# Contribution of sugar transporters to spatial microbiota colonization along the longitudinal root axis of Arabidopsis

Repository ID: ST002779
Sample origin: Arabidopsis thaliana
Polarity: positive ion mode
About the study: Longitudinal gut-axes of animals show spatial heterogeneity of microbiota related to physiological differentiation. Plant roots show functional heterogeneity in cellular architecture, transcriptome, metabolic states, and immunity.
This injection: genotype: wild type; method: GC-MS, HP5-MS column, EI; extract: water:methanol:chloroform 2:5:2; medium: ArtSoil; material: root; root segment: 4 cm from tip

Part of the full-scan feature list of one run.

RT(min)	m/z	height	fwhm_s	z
19.84	95.046	3.7e3	2	-
19.84	179.072	3.6e3	1	-
19.84	329.133	3.4e3	1	-
19.84	417.159	3.4e3	1	-
19.84	407.181	3.3e3	2	-
19.84	165.079	3.2e3	1	-
19.84	427.139	3.2e3	1	-
19.84	392.175	3.1e3	2	-
19.84	351.151	3.0e3	1	-
19.84	723.312	2.9e3	1	-
19.84	330.146	2.9e3	2	-
19.84	517.212	2.8e3	1	-
19.84	209.031	1.7e4	2	-
19.84	265.107	1.7e4	2	-
19.84	99.027	1.6e4	2	-
19.84	167.058	1.5e4	2	-
19.84	77.025	1.4e4	2	-
19.84	115.050	1.4e4	1	-
19.84	371.123	1.1e4	1	-
19.84	85.042	1.1e4	2	-
19.84	61.012	1.1e4	2	-
19.84	132.043	1.1e4	2	-
19.84	119.000	9.8e3	2	-
19.84	263.107	8.3e3	2	-
19.84	393.176	8.2e3	1	-
19.84	290.128	7.0e3	2	-
19.84	128.061	6.5e3	2	-
19.84	87.061	6.4e3	2	-
19.84	376.173	6.1e3	2	-
19.84	284.119	6.0e3	2	-
19.84	380.163	5.7e3	2	-
19.84	391.174	5.6e3	2	-
19.84	421.200	5.3e3	1	-
19.84	323.154	5.2e3	2	-
19.84	269.102	5.1e3	1	-
19.84	372.126	4.9e3	2	-
19.84	653.143	4.5e3	1	-
19.84	222.216	4.3e3	2	-
19.84	475.213	4.0e3	2	-
19.84	126.046	3.8e3	2	-
19.84	371.297	3.8e3	2	-
19.84	65.039	3.7e3	2	-
19.84	146.069	3.6e3	2	-
19.84	195.074	3.4e3	1	-
19.84	525.236	3.4e3	2	-
19.84	344.151	3.3e3	2	-
19.84	406.173	3.2e3	1	-
19.84	82.075	3.2e3	2	-
19.84	250.991	3.1e3	1	-
19.84	66.021	3.1e3	4	-
19.84	210.031	3.0e3	1	-
19.84	395.183	3.0e3	1	-
19.84	100.030	3.0e3	2	-
19.84	456.992	2.8e3	1	-
19.84	474.027	2.8e3	1	-
19.84	635.268	2.7e3	2	-
19.84	385.965	2.5e3	1	-
19.84	68.025	2.5e3	2	-
19.85	370.123	1.7e4	2	-
19.85	577.126	1.7e4	2	1
19.85	265.026	1.7e4	2	-
19.85	399.008	1.6e4	2	1
19.85	460.957	1.4e4	2	1
19.85	475.006	1.3e4	2	-
19.85	339.041	1.2e4	2	-
19.85	367.162	1.2e4	2	-
19.85	489.058	1.2e4	2	1
19.85	433.087	1.0e4	2	1
19.85	534.973	1.0e4	2	1
19.85	458.975	9.3e3	2	1
19.85	413.057	8.3e3	2	-
19.85	325.988	8.2e3	2	-
19.85	651.145	7.6e3	2	-
19.85	224.083	7.5e3	2	-
19.85	359.065	7.2e3	2	-
19.85	476.006	6.5e3	2	-
19.85	78.037	6.1e3	8	-
19.85	248.992	6.0e3	2	-
19.85	652.145	5.6e3	2	-
19.85	266.028	5.5e3	2	-
19.85	353.091	5.0e3	2	-
19.85	477.003	5.0e3	2	-
19.85	532.992	5.0e3	2	1
19.85	384.966	5.0e3	1	-
19.85	473.026	4.9e3	2	-
19.85	340.042	4.8e3	2	-
19.85	487.077	4.7e3	2	-
19.85	299.076	4.3e3	2	-
19.85	414.060	4.1e3	1	-
19.85	563.079	4.1e3	2	-
19.85	323.009	4.0e3	2	-
19.85	382.978	3.9e3	2	-
19.85	344.157	3.8e3	2	-
19.85	594.941	3.6e3	1	-
19.85	518.946	3.4e3	1	-
19.85	549.022	3.1e3	1	-
19.85	311.123	3.1e3	2	-
19.85	248.989	5.4e3	3	-
19.85	266.026	5.0e3	2	-
19.86	197.067	7.1e3	3	1
19.88	78.034	4.4e3	1	-
19.89	284.125	1.2e4	1	1
19.90	133.044	2.8e3	2	-
19.99	217.096	8.9e3	8	-
20.04	117.039	3.3e3	2	-
20.05	117.036	3.8e3	3	1
20.07	327.023	2.8e3	4	-
20.15	327.021	2.8e3	5	-
20.17	217.092	7.3e3	18	-
20.22	355.067	3.1e3	13	-
20.22	221.083	7.1e3	2	1
20.22	295.101	4.0e3	2	-
20.23	369.119	2.9e3	2	-
20.23	283.049	2.4e3	25	-
20.27	327.031	3.0e3	3	-
20.34	399.328	2.5e3	2	-
20.36	327.024	2.9e3	7	-
20.39	355.069	2.6e3	8	-
20.40	133.018	3.3e3	2	-
20.40	314.135	3.7e3	1	-
20.41	242.096	4.7e3	2	-
20.41	217.090	7.2e3	4	-
20.42	327.026	3.3e3	3	-
20.46	209.029	3.3e3	29	-
20.46	71.085	2.4e3	3	-
20.46	185.116	8.8e3	2	1
20.46	333.158	5.3e3	2	1
20.46	291.129	5.1e3	2	-
20.46	230.112	4.0e3	2	-
20.46	290.153	3.3e3	1	-
20.46	231.097	3.2e3	2	-
20.46	451.214	3.2e3	2	1
20.46	365.164	3.2e3	2	1
20.46	259.114	2.9e3	2	1
20.46	130.066	2.8e3	2	-
20.46	317.139	2.6e3	2	-
20.46	113.041	2.5e3	2	-
20.46	129.070	2.0e4	2	-
20.46	319.156	1.8e4	2	1
20.46	129.036	1.7e4	2	-
20.46	149.053	1.4e4	2	-
20.46	205.103	1.4e4	2	-
20.46	103.057	1.3e4	2	1
20.46	332.159	1.1e4	2	-
20.46	189.076	1.1e4	2	-
20.46	117.037	8.9e3	2	1
20.46	155.084	7.8e3	2	-
20.46	133.014	7.2e3	3	-
20.46	229.107	6.9e3	2	-
20.46	305.141	6.8e3	2	-
20.46	245.112	6.7e3	2	-
20.46	131.036	6.3e3	14	1
20.46	221.085	5.7e3	2	-
20.46	133.045	5.5e3	2	-
20.46	157.068	5.3e3	2	-
20.46	435.186	5.0e3	2	1
20.46	143.054	4.6e3	2	1
20.46	463.216	4.4e3	2	1
20.46	206.100	4.3e3	2	-
20.46	345.136	4.2e3	2	-
20.46	227.126	3.9e3	1	-
20.46	257.101	3.6e3	1	1
20.46	231.101	3.4e3	2	-
20.46	241.106	3.4e3	1	-
20.46	203.092	3.3e3	2	-
20.46	81.033	3.3e3	2	1
20.46	233.102	3.2e3	2	1
20.46	279.126	3.2e3	2	-
20.46	69.031	3.2e3	2	-
20.46	317.144	3.0e3	2	-
20.46	306.143	2.9e3	2	-
20.46	190.079	2.6e3	2	-
20.47	327.024	3.5e3	6	-
20.50	282.050	3.7e3	28	-
20.52	133.019	3.5e3	1	-
20.52	218.104	2.4e3	1	-
20.55	204.099	1.7e4	2	1
20.55	217.100	1.3e4	2	1
20.55	191.089	3.7e3	15	-
20.55	363.166	2.7e3	2	-
20.55	494.223	2.7e3	2	1
20.58	327.031	3.4e3	2	1
20.60	117.036	1.2e4	2	1
20.60	129.037	6.6e3	2	-
20.60	425.379	5.9e3	2	1
20.60	362.167	3.1e3	2	-
20.60	440.399	2.9e3	1	1
20.62	133.014	4.0e3	10	-
20.63	208.032	1.4e4	3	-
20.63	209.028	9.6e3	3	-
20.63	460.953	6.9e3	2	1
20.63	402.988	5.8e3	2	-
20.63	205.051	5.5e3	2	-
20.63	327.968	5.4e3	2	-
20.63	205.096	3.3e3	2	-
20.63	473.022	2.7e3	2	1
20.63	267.000	2.2e4	2	1
20.63	369.119	2.2e4	2	1
20.63	415.035	2.2e4	2	1
20.63	400.984	2.0e4	2	-
